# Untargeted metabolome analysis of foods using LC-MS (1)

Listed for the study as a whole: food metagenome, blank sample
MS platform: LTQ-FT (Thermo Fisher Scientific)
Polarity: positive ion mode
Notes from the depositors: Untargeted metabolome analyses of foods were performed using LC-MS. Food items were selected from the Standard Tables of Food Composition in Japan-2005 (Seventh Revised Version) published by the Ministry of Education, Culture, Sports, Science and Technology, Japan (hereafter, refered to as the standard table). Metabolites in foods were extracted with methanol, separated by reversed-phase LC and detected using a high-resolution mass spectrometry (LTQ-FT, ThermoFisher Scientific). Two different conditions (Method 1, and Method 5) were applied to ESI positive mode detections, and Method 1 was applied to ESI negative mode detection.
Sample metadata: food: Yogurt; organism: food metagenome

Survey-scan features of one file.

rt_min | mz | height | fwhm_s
53.10 | 1117.607 | 2.4e4 | 23
53.10 | 999.559 | 1.9e4 | 18
53.10 | 961.546 | 8.5e3 | 18
53.15 | 1127.925 | 7.0e4 | 16
53.15 | 1121.958 | 4.8e4 | 20
53.15 | 1080.596 | 2.7e4 | 24
53.20 | 1163.183 | 1.3e4 | 33
53.26 | 532.282 | 1.3e4 | 19
53.30 | 1064.573 | 2.9e4 | 25
53.30 | 1027.281 | 1.0e4 | 21
53.34 | 1017.553 | 3.1e5 | 21
53.34 | 1356.740 | 2.6e5 | 14
53.34 | 1357.020 | 2.3e5 | 14
53.34 | 1356.448 | 2.3e5 | 14
53.34 | 1017.302 | 1.4e5 | 24
53.34 | 1362.722 | 7.7e4 | 15
53.34 | 1021.812 | 3.0e4 | 30
53.34 | 809.487 | 2.5e4 | 27
53.34 | 963.287 | 1.9e4 | 35
53.43 | 1018.304 | 1.9e5 | 24
53.43 | 1397.800 | 1.0e5 | 22
53.43 | 1399.295 | 8.9e4 | 16
53.43 | 1022.565 | 1.8e4 | 15
53.43 | 1024.049 | 1.1e4 | 21
53.51 | 937.873 | 1.1e5 | 19
53.51 | 699.900 | 8.4e4 | 19
53.51 | 699.649 | 7.3e4 | 19
53.51 | 945.518 | 2.4e4 | 22
53.70 | 610.563 | 1.5e4 | 39
53.70 | 517.342 | 1.4e4 | 14
53.70 | 198.185 | 1.0e4 | 27
53.74 | 1071.835 | 2.9e5 | 21
53.74 | 1081.311 | 2.1e5 | 21
53.74 | 1434.803 | 1.9e5 | 24
53.74 | 1077.318 | 1.7e5 | 21
53.74 | 1071.583 | 1.3e5 | 17
53.74 | 1076.343 | 1.1e5 | 21
53.74 | 1080.812 | 9.6e4 | 14
53.74 | 1073.574 | 8.1e4 | 21
53.74 | 964.815 | 4.3e4 | 30
